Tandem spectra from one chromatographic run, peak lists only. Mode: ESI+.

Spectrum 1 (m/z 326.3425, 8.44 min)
85.102|3.3
159.116|2.5
201.163|2.9
212.084|2.5
284.262|5.9
284.299|16.3
284.815|2.6
285.294|6.0
286.192|3.5
286.301|4.8
287.305|2.8
311.035|3.4
324.326|7.4
326.345|100.0

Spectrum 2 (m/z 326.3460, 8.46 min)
84.080|10.0
111.110|6.2
159.117|6.0
173.132|4.7
198.193|3.8
216.032|6.4
227.176|5.7
259.182|6.4
266.263|4.5
267.286|6.8
284.293|100.0
285.047|4.9
285.301|38.1
324.320|10.9

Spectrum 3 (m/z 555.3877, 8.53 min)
86.062|1.0
109.011|1.0
117.091|1.0
123.113|1.3
133.102|1.0
227.201|2.2
233.178|1.5
257.185|1.0
264.276|1.0
465.359|1.8
525.383|1.0
553.413|2.2
553.527|1.1
555.387|100.0

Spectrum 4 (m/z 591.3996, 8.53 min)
87.044|5.9
227.201|12.0
228.202|4.3
229.196|2.2
310.309|4.7
311.297|10.5
312.301|5.8
339.326|3.2
352.253|3.8
555.433|5.4
588.445|9.9
589.343|3.0
589.459|2.7
591.401|100.0

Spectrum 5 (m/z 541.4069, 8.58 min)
87.042|2.6
89.062|2.3
107.026|3.6
133.084|2.9
203.127|2.3
254.261|2.0
283.267|2.2
301.141|2.4
311.296|3.1
339.269|1.7
525.397|2.7
538.536|2.3
539.397|4.3
541.409|100.0

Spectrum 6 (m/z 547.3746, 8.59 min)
131.073|5.6
132.074|2.0
165.093|2.9
227.203|3.2
303.148|1.9
311.296|100.0
312.298|21.5
313.301|3.0
344.675|1.9
511.395|4.1
512.398|2.4
544.421|2.2
545.435|2.6
547.376|95.6

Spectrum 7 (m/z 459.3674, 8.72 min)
139.025|2.1
220.122|1.8
233.168|2.3
250.256|1.9
292.147|1.8
311.136|1.9
311.296|100.0
312.298|26.9
313.301|3.8
330.201|2.1
339.301|2.5
457.309|2.3
457.350|2.0
457.439|1.8

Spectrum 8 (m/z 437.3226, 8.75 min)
85.101|1.5
95.089|1.5
98.950|1.5
98.984|54.7
100.990|2.3
116.995|9.5
138.140|1.4
165.096|1.4
185.973|1.4
267.174|1.9
299.157|1.4
340.249|1.7
435.363|2.9
437.324|100.0

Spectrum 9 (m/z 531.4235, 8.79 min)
117.090|6.3
171.138|72.9
172.140|13.3
195.149|5.2
199.171|45.7
227.203|37.3
228.202|11.5
255.232|100.0
256.239|31.6
311.302|9.0
347.229|4.5
528.389|6.6
528.499|5.2
529.339|5.9

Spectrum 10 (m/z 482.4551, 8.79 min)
87.043|8.0
95.087|7.7
149.135|7.1
236.240|10.7
264.269|100.0
265.271|35.5
282.282|35.3
344.266|6.2
434.434|10.8
446.441|12.9
447.436|7.2
464.448|56.2
465.444|14.0
466.460|10.8

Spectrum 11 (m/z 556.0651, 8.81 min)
81.031|10.2
101.098|8.2
117.092|28.2
157.125|4.7
175.134|20.6
215.149|5.8
233.176|12.4
262.250|5.2
273.189|4.5
291.221|8.3
407.304|4.3
553.349|5.3
553.406|100.0
554.412|49.2

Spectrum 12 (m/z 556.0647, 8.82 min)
81.029|33.0
87.043|17.3
117.090|100.0
137.108|16.5
175.134|84.3
176.142|16.2
186.126|24.9
215.145|62.1
227.205|16.2
233.173|33.5
244.171|21.7
389.259|14.4
553.404|64.6
554.408|32.2

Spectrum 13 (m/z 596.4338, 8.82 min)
86.059|48.8
87.043|34.1
117.055|28.1
117.092|100.0
131.099|30.5
144.101|18.3
175.135|32.9
206.141|16.9
227.198|24.5
233.173|25.2
291.216|23.3
310.311|17.4
311.292|36.0
594.591|18.6

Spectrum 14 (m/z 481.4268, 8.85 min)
85.101|15.6
87.042|11.1
98.983|20.0
133.092|9.2
145.087|7.3
155.145|10.1
253.046|7.6
300.366|10.4
313.276|9.9
436.449|8.0
464.032|10.1
464.445|11.6
479.233|7.8
481.425|100.0

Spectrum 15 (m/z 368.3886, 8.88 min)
79.052|7.6
81.069|7.3
117.091|8.4
123.115|6.7
125.127|7.3
137.140|8.4
168.065|11.2
169.101|5.6
184.173|6.2
200.207|5.3
243.215|5.1
256.265|5.3
309.315|9.8
368.394|100.0

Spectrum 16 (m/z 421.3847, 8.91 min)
81.069|13.7
83.086|15.3
107.087|13.7
149.120|12.5
161.137|16.9
175.149|10.6
191.190|12.2
223.240|11.9
239.204|11.9
243.211|15.9
245.224|16.9
339.290|13.4
419.255|14.4
421.379|100.0

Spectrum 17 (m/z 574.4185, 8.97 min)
81.030|34.2
83.086|16.4
99.082|31.6
108.089|19.9
117.091|100.0
175.135|72.9
186.125|34.0
215.145|39.3
233.177|40.3
244.168|36.1
273.186|23.9
311.297|16.7
571.415|64.7
572.409|30.2

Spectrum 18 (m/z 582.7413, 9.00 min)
117.092|52.5
133.087|29.1
161.120|24.6
175.133|67.6
215.151|57.5
227.199|97.2
255.233|100.0
273.189|45.2
351.229|38.5
524.844|27.9
562.486|35.7
563.491|29.1
566.544|27.4
580.526|32.4

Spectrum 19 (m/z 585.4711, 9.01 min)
81.033|3.2
99.084|1.7
117.068|2.1
175.133|4.6
186.125|2.8
215.147|2.8
233.174|3.2
320.224|1.6
351.223|1.6
548.540|1.7
582.396|2.7
583.346|1.9
583.433|2.8
585.471|100.0

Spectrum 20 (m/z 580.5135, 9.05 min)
89.059|17.3
99.119|10.0
117.092|17.7
133.085|23.0
175.131|10.5
177.114|10.9
227.202|15.4
239.147|7.8
255.234|24.5
283.175|18.8
559.468|9.1
563.491|100.0
564.490|26.3
580.517|46.6

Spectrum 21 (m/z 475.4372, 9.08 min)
85.102|6.8
89.060|30.6
98.985|100.0
116.994|6.8
133.086|16.9
177.111|7.0
183.210|4.6
195.125|40.9
196.125|5.4
267.171|12.3
281.316|5.4
435.357|17.3
473.317|6.6
475.438|63.8

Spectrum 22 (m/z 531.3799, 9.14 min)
89.060|5.5
97.104|3.9
123.011|4.6
135.116|4.8
198.909|4.9
262.249|6.2
339.324|15.8
389.818|4.2
510.482|4.1
511.491|4.5
528.404|11.8
529.402|4.1
529.481|5.3
531.378|100.0

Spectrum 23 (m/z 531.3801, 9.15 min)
105.001|5.4
238.254|3.8
273.187|3.0
274.276|4.0
495.400|3.8
510.483|9.2
511.395|3.7
528.391|3.5
528.433|3.3
528.498|6.5
529.344|3.5
529.394|4.7
529.503|4.1
531.380|100.0

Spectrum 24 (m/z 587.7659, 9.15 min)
108.089|16.3
117.091|100.0
146.112|8.9
175.135|72.2
215.149|10.7
233.174|31.2
274.924|8.7
291.215|8.0
374.239|9.3
475.990|8.2
558.013|14.2
584.459|15.0
585.501|11.1
586.055|24.7

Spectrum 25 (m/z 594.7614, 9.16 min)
81.031|26.6
87.044|19.9
117.092|100.0
118.094|17.2
175.136|46.5
186.121|20.5
215.150|33.2
227.201|18.3
233.175|39.3
270.719|16.2
273.186|17.5
310.311|34.9
311.289|32.5
313.275|17.5

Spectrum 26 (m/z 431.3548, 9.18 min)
95.087|6.7
98.984|100.0
116.995|14.4
165.052|7.3
165.092|6.5
167.073|22.6
168.076|6.0
217.125|5.0
267.147|4.0
305.214|5.1
312.288|4.0
429.288|12.5
429.332|4.6
431.350|45.7

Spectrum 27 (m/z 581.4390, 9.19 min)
579.547|0.6
581.440|100.0

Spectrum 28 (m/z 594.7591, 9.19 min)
81.032|25.4
99.079|10.2
117.092|100.0
157.124|12.0
175.133|85.2
186.125|63.2
204.154|21.6
215.149|39.2
233.176|46.8
234.182|13.5
244.165|18.5
291.212|11.5
310.312|27.1
311.295|18.5

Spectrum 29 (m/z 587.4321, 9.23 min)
99.082|9.7
108.086|15.1
115.077|7.4
117.091|100.0
135.097|5.1
137.107|9.6
175.135|51.4
176.138|6.6
204.156|12.9
233.174|18.6
291.218|10.5
349.258|5.0
352.253|8.0
584.450|11.3

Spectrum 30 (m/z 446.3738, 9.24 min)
99.077|22.7
108.083|27.3
125.133|24.0
149.024|40.3
163.154|40.3
178.104|30.5
187.116|20.8
203.106|22.1
217.124|45.4
308.308|21.4
399.238|42.9
428.370|100.0
443.340|22.7
446.379|95.4

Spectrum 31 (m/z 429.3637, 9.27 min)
85.100|13.6
109.066|9.9
133.101|10.5
139.079|13.6
151.074|11.5
165.092|45.3
167.069|43.2
175.113|15.4
175.143|9.2
177.094|17.3
191.109|23.8
201.129|10.2
205.123|13.9
427.306|100.0

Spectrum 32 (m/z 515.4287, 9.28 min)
84.041|4.3
95.085|5.2
98.986|31.0
178.968|5.6
199.173|12.3
227.201|100.0
228.203|22.5
229.208|7.3
255.225|4.4
267.173|6.7
283.258|4.9
512.387|6.8
513.395|8.0
513.527|4.4

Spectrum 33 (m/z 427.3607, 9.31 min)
106.077|8.1
117.090|8.7
145.084|10.1
159.115|10.6
165.094|100.0
175.129|9.8
177.086|7.8
191.106|8.1
195.122|7.8
219.135|11.8
273.179|9.2
301.225|10.9
336.319|10.4
371.284|13.7

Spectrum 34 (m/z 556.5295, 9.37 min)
252.268|5.8
254.252|6.1
254.287|8.1
266.286|7.6
270.281|7.0
272.262|5.8
284.296|25.3
520.506|14.9
521.514|6.5
536.506|21.7
538.520|56.5
539.525|21.5
554.513|22.6
556.528|100.0

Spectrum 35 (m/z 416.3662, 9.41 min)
114.155|5.9
122.073|4.9
150.069|17.2
151.076|95.4
152.083|22.1
164.081|4.2
165.090|6.2
177.089|12.0
187.109|4.2
191.105|21.5
192.115|4.3
201.165|6.4
217.132|4.2
416.363|100.0

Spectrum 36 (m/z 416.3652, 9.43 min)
122.073|2.5
150.068|21.3
151.076|85.6
152.081|9.4
163.077|4.4
164.083|3.8
165.092|3.9
176.085|1.9
177.091|5.3
191.107|23.7
205.121|5.9
206.127|1.8
219.143|2.2
416.366|100.0

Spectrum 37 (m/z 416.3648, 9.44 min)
122.074|2.5
123.080|2.2
135.081|2.4
150.066|7.9
151.076|62.1
152.081|11.2
164.086|1.8
165.092|1.8
177.094|6.7
191.108|13.0
192.111|2.2
205.125|5.5
206.124|1.8
416.367|100.0

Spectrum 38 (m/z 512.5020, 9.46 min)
98.987|17.3
176.968|13.5
240.274|11.6
242.242|11.8
268.175|9.8
270.284|29.8
283.170|9.6
284.300|20.7
381.339|9.1
494.494|90.2
494.930|10.4
495.486|21.3
510.402|10.2
512.505|100.0

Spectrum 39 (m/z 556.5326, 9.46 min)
87.043|11.8
98.989|10.6
266.281|34.3
282.276|10.8
284.293|29.3
285.298|18.1
520.524|10.4
536.499|10.1
538.520|62.3
539.525|24.4
553.434|11.3
554.434|27.5
554.475|12.2
556.528|100.0

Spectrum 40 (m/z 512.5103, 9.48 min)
98.986|19.2
121.064|24.8
135.103|21.3
185.894|19.2
191.126|19.2
228.204|23.4
233.178|19.9
252.275|29.1
256.270|22.7
267.172|39.0
423.271|22.0
494.496|24.8
510.402|100.0
512.507|99.3

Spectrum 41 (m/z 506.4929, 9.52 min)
85.102|17.1
89.061|21.4
120.125|11.4
249.182|8.7
264.268|100.0
265.274|43.1
283.172|12.7
351.263|9.0
408.228|9.7
428.319|12.0
465.372|9.0
503.280|38.5
504.291|32.1
506.498|86.3

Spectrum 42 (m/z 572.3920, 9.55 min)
128.061|16.5
227.197|16.1
428.277|17.7
534.518|28.5
551.525|25.7
552.546|15.7
553.530|38.2
569.321|14.9
569.403|26.1
569.522|15.7
570.429|15.7
570.472|21.3
570.541|30.9
572.396|100.0

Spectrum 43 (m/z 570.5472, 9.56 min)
159.116|11.8
254.290|12.2
266.284|32.5
268.263|13.1
284.300|45.3
285.302|15.9
308.295|15.2
311.307|10.0
534.530|21.8
550.511|13.7
552.534|61.4
553.539|33.3
568.528|32.9
570.542|100.0

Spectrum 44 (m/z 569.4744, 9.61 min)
83.087|7.5
258.279|5.8
283.284|12.8
284.297|27.3
299.309|7.7
311.309|11.1
535.533|6.7
550.515|11.9
551.514|6.8
552.531|11.5
565.566|8.6
566.578|8.9
567.443|7.7
569.475|100.0

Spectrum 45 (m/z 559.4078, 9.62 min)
87.048|6.6
109.023|4.5
123.120|6.1
124.085|14.6
199.155|4.7
249.169|4.6
262.252|8.9
331.180|4.5
419.364|4.7
443.318|4.9
515.298|4.7
557.367|5.7
557.431|7.0
559.409|100.0

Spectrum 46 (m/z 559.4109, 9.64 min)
121.103|5.6
124.086|5.3
151.157|5.4
165.089|8.4
231.176|4.8
262.252|7.0
390.079|5.3
522.919|5.7
543.471|4.8
544.501|9.1
556.381|5.9
556.448|7.6
557.363|6.2
559.413|100.0

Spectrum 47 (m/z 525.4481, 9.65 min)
81.029|7.3
85.103|7.9
97.097|9.6
157.127|9.0
175.097|8.1
242.252|8.7
284.295|22.5
339.272|7.9
492.279|10.1
503.327|11.2
507.432|9.6
508.497|10.4
523.268|7.6
525.450|100.0

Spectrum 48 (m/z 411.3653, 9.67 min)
82.065|8.1
123.112|8.1
149.138|9.1
157.098|10.1
175.115|17.5
189.165|11.8
217.198|9.4
247.245|8.8
275.281|19.5
277.286|8.8
368.398|10.4
389.015|9.8
409.290|13.1
411.364|100.0

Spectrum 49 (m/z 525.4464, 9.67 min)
88.111|8.4
119.088|8.7
123.116|8.7
127.148|7.7
158.125|8.7
191.062|9.4
239.242|7.4
242.245|13.5
266.285|11.0
465.290|9.0
508.508|53.9
509.497|10.6
523.598|16.5
525.450|100.0

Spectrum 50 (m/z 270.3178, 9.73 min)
85.097|4.1
116.106|3.8
176.987|3.1
227.156|3.1
270.317|100.0

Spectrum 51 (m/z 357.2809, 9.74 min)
95.084|4.4
119.087|6.0
133.103|7.9
135.119|11.5
145.101|7.1
147.116|4.4
153.084|5.0
177.165|4.9
211.142|5.4
261.190|5.7
275.210|4.9
338.338|8.4
355.248|6.6
357.277|100.0

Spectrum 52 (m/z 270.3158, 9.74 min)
85.099|7.6
86.108|5.4
116.028|6.3
124.080|4.8
186.158|5.7
254.251|4.6
270.319|100.0

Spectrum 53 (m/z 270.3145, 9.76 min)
252.192|2.9
254.250|3.6
270.318|100.0

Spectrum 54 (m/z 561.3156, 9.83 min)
124.086|6.7
158.967|7.6
195.105|8.5
228.207|8.7
247.231|6.5
282.280|28.0
457.280|17.0
469.319|13.5
515.306|10.6
516.333|10.2
546.545|10.6
559.380|100.0
559.480|9.8
559.517|6.5

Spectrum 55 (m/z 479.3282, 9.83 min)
98.984|86.0
107.087|7.8
157.130|9.6
179.168|6.7
267.172|7.0
299.254|9.3
309.090|6.5
311.143|9.1
311.311|8.0
331.005|6.7
435.368|15.0
477.270|6.5
477.418|6.7
479.324|100.0

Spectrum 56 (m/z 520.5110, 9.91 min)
80.976|4.5
84.045|5.7
98.984|8.9
109.105|4.0
252.272|8.1
264.270|100.0
265.272|12.4
267.171|6.8
282.283|22.4
504.319|7.3
517.374|9.3
518.346|4.8
518.389|5.2
520.506|61.9

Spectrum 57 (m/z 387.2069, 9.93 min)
97.063|11.2
150.127|11.6
252.200|11.6
322.320|16.3
341.160|12.6
341.192|22.8
342.194|8.8
385.218|14.4
385.259|100.0

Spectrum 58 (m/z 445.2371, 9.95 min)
153.160|4.8
164.091|4.6
175.113|5.0
187.047|5.6
247.070|5.4
277.129|4.2
286.251|7.3
341.187|6.7
399.246|11.3
400.241|3.4
443.295|30.8
443.334|35.7
445.237|100.0

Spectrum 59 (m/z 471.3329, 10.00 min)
109.102|8.9
129.048|5.5
177.005|5.5
221.125|8.4
277.214|5.7
313.270|4.7
341.271|5.0
405.861|5.5
429.286|8.1
468.348|5.0
468.416|5.5
469.327|6.8
469.370|6.5
471.330|100.0

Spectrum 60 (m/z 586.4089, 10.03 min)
88.046|12.7
97.103|11.5
264.185|10.8
283.278|11.1
310.936|9.6
393.188|12.7
443.280|10.8
566.552|13.1
582.826|15.0
583.391|20.4
583.466|14.0
583.547|12.1
584.561|12.4
586.407|100.0

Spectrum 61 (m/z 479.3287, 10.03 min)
87.049|8.8
98.984|49.0
127.150|6.2
142.950|7.6
167.072|8.1
267.173|14.9
283.267|7.1
311.138|5.9
348.836|9.2
397.204|9.5
399.287|6.2
435.351|13.3
437.008|8.3
479.325|100.0

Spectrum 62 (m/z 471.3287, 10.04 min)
88.074|3.4
133.091|3.0
135.005|4.3
137.136|10.8
154.088|3.9
241.107|5.6
311.300|5.0
349.172|4.9
425.284|3.9
428.918|4.5
469.311|3.0
469.392|3.6
469.436|3.4
471.327|100.0

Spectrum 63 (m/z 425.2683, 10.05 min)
82.073|13.6
85.064|11.1
101.061|21.7
135.115|18.7
159.118|16.6
212.152|11.9
213.167|18.7
251.183|14.9
252.180|18.7
269.182|17.9
368.256|11.5
407.249|34.5
423.355|16.2
425.272|100.0

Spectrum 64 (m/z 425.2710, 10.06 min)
90.977|16.3
99.045|13.6
131.088|10.5
148.082|8.9
157.103|16.3
159.117|15.8
179.178|8.6
211.087|11.9
213.168|17.2
251.182|22.4
252.185|19.4
362.314|8.9
423.202|14.4
425.269|100.0

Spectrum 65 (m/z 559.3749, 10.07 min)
87.046|4.8
88.038|4.8
115.078|5.1
124.087|13.0
157.110|5.9
203.132|4.5
206.142|5.0
267.212|6.3
333.213|8.3
376.705|6.2
393.240|4.5
515.316|9.4
557.397|7.4
559.379|100.0

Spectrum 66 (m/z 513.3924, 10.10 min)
98.981|14.7
161.056|47.3
177.114|12.0
208.912|12.5
255.240|13.6
290.796|15.2
411.264|19.6
432.360|15.2
468.357|13.6
469.321|31.5
510.401|31.0
511.343|20.1
511.399|21.2
513.385|100.0

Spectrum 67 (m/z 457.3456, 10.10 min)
155.064|9.0
289.717|8.2
303.269|4.6
314.984|8.5
411.271|12.8
415.012|7.7
416.326|7.7
454.327|5.9
455.226|7.9
455.291|5.9
455.362|8.5
455.394|5.9
457.344|100.0

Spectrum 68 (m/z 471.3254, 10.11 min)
109.102|4.3
123.080|5.3
138.980|4.2
141.166|4.7
240.161|6.2
245.952|3.9
249.150|4.3
284.180|4.2
315.113|4.6
468.231|3.3
468.932|3.6
469.207|5.7
469.326|3.9
471.329|100.0

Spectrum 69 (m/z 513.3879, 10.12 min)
117.000|6.1
147.039|23.8
161.052|4.3
283.168|5.4
283.260|4.0
284.260|4.2
382.354|6.3
469.315|4.2
498.162|4.0
507.865|4.5
510.306|4.2
510.397|9.2
511.401|13.4
513.387|100.0

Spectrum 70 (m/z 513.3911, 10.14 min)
119.955|5.7
147.041|28.8
186.124|6.2
256.270|5.9
283.171|6.8
393.210|5.5
411.315|6.2
427.266|4.8
472.980|5.3
489.822|6.0
496.330|5.2
510.396|5.5
511.327|6.0
513.386|100.0

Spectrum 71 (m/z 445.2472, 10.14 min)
139.109|17.7
147.121|15.2
167.084|15.9
178.095|18.9
187.036|29.3
215.036|11.0
231.036|15.9
283.154|14.6
289.291|12.8
318.218|15.2
355.200|12.2
399.240|39.0
443.300|69.5
443.334|100.0

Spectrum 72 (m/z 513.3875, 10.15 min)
89.060|8.5
99.081|7.4
133.026|6.3
147.039|16.1
245.128|7.1
283.174|10.1
425.341|7.7
467.360|13.5
469.323|6.6
510.396|10.1
511.255|8.7
511.345|9.5
511.388|9.0
513.388|100.0

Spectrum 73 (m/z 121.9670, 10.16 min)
99.948|10.0
121.967|100.0

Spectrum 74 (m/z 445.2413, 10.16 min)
159.114|4.0
169.085|5.3
239.103|9.1
249.227|5.0
285.128|3.6
288.113|5.1
342.426|3.4
397.287|4.6
399.238|9.3
436.129|3.2
443.324|32.0
443.457|3.6
445.241|100.0

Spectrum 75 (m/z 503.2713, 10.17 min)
113.067|83.8
143.086|75.7
277.063|48.6
411.288|54.1
415.449|100.0
457.283|94.6
458.293|78.4
470.364|89.2
489.059|54.1
489.278|51.4
494.731|91.9
500.333|54.1
501.172|54.1
501.328|89.2

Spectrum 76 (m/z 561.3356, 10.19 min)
88.037|6.3
124.081|4.2
184.069|4.3
259.176|5.4
280.265|3.9
282.275|5.7
310.318|6.1
361.032|4.9
515.322|10.2
516.315|7.9
558.369|4.6
559.164|4.3
559.381|100.0
559.521|14.2

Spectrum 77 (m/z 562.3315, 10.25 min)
165.093|8.1
241.100|6.9
282.282|7.7
283.264|8.4
285.261|7.4
309.329|8.6
310.314|6.7
411.266|6.7
515.315|23.5
559.381|100.0
559.517|11.2
560.386|58.4
560.532|10.1
562.334|38.3

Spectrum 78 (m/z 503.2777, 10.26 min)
176.133|2.8
254.238|5.9
312.295|4.6
341.194|3.1
353.232|4.7
371.233|2.9
378.823|3.4
399.250|3.9
413.362|3.4
457.281|8.0
458.274|2.9
501.330|10.2
501.382|8.0
503.283|100.0

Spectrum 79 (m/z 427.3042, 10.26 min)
125.134|6.6
163.123|6.1
173.131|7.4
177.091|11.6
329.244|7.4
379.959|7.4
409.813|8.8
425.276|12.7
427.298|100.0

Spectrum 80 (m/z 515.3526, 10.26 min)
85.045|4.8
266.051|3.2
266.286|4.2
291.098|4.6
311.118|3.6
374.174|5.4
385.134|3.9
386.227|3.9
447.205|3.4
469.359|4.6
470.327|5.9
472.293|3.7
473.228|5.4
515.358|100.0

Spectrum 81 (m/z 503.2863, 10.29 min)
88.049|3.5
195.007|4.8
265.216|4.5
280.274|4.0
399.237|7.1
435.327|3.5
439.483|3.1
457.276|19.1
458.025|3.4
458.283|3.4
459.283|4.3
501.200|3.4
501.358|7.5
503.283|100.0

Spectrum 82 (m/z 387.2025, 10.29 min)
110.106|30.8
219.072|30.0
233.193|22.5
235.244|18.3
246.247|20.8
284.167|22.5
323.966|20.8
341.171|27.5
344.197|20.8
367.994|23.3
372.206|21.7
385.260|100.0
385.299|50.8
385.342|32.5

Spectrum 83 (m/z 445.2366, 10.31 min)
107.967|19.5
109.066|22.6
134.107|15.6
205.047|23.4
217.126|25.0
261.117|18.7
325.233|21.9
341.204|14.1
399.237|100.0
400.232|13.3
429.271|25.0
443.291|85.1
443.329|92.2
443.436|18.0

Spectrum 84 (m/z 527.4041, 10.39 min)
133.082|6.5
135.116|10.6
137.131|9.6
161.056|54.6
175.144|13.6
346.965|10.2
358.100|8.5
411.320|21.5
463.168|8.2
509.352|7.5
516.398|7.5
524.308|6.8
525.289|39.6
527.404|100.0

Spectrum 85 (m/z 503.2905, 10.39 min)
239.237|2.2
311.295|2.4
341.198|2.8
386.960|1.8
399.221|4.3
412.286|4.1
457.280|10.3
500.373|3.2
500.445|2.9
501.342|6.3
503.284|100.0

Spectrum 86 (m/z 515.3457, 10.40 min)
81.059|100.0
98.983|60.0
145.067|64.4
256.241|73.4
263.149|64.4
290.223|95.5
326.273|60.0
431.350|51.1
459.259|44.4
469.369|57.8
473.266|53.3
512.387|46.7
512.492|53.3
513.489|71.1

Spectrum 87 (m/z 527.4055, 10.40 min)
98.977|4.5
161.026|6.3
161.057|14.1
190.886|4.5
223.114|4.8
227.196|5.3
411.325|5.5
490.522|6.1
524.334|9.4
524.834|4.5
525.285|9.2
525.383|7.9
525.479|5.7
527.404|100.0

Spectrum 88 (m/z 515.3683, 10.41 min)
84.046|62.0
130.086|60.0
133.065|46.0
220.034|42.0
258.268|64.0
283.259|62.0
284.270|48.0
327.200|70.0
403.832|44.0
425.323|38.0
469.357|44.0
512.495|82.0
513.349|100.0
513.474|40.0

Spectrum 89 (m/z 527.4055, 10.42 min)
125.099|2.7
144.101|9.2
161.056|21.4
215.169|2.7
359.237|4.1
486.965|3.6
511.350|5.5
512.438|4.0
517.827|5.0
524.519|5.9
525.276|6.7
525.454|3.5
525.854|2.9
527.402|100.0

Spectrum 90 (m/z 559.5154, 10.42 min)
89.060|3.8
124.089|5.1
133.093|3.7
195.126|4.6
331.164|3.8
358.067|5.1
457.276|10.0
515.313|6.3
516.185|4.8
557.382|4.0
557.443|4.9
557.539|5.2
557.617|3.8
559.518|100.0

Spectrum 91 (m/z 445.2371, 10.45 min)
188.974|23.6
217.120|23.6
242.247|17.9
287.959|13.8
295.069|26.0
317.868|21.9
342.196|19.5
360.039|13.8
399.237|39.8
399.275|18.7
400.234|26.8
441.537|13.8
443.296|100.0
443.337|82.1

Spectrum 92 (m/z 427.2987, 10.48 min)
122.070|7.2
139.149|6.1
165.093|8.3
219.138|5.0
248.952|8.0
293.211|6.6
320.170|5.5
324.210|6.9
335.147|6.4
387.254|7.2
402.984|5.0
425.241|7.8
425.298|7.2
427.302|100.0

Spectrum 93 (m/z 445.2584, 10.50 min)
233.176|22.0
271.204|18.7
342.198|16.1
357.009|22.0
385.035|19.5
399.197|20.3
399.240|85.6
420.013|14.4
428.311|20.3
443.340|100.0
443.409|16.1

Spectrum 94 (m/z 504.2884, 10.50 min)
133.085|23.8
191.004|21.8
353.696|31.7
399.218|32.7
400.239|28.7
411.271|26.7
412.262|25.7
457.247|47.5
457.278|63.4
458.281|46.5
501.330|24.8
501.394|35.7
501.459|52.5
504.286|100.0

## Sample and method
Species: Homo sapiens
Acquired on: maXis impact HD
Extract: 90% ethanol-water
Material: stool (fecal swab)
Method: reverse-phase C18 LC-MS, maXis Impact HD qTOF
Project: American Gut Phase 1 - Metabolomics
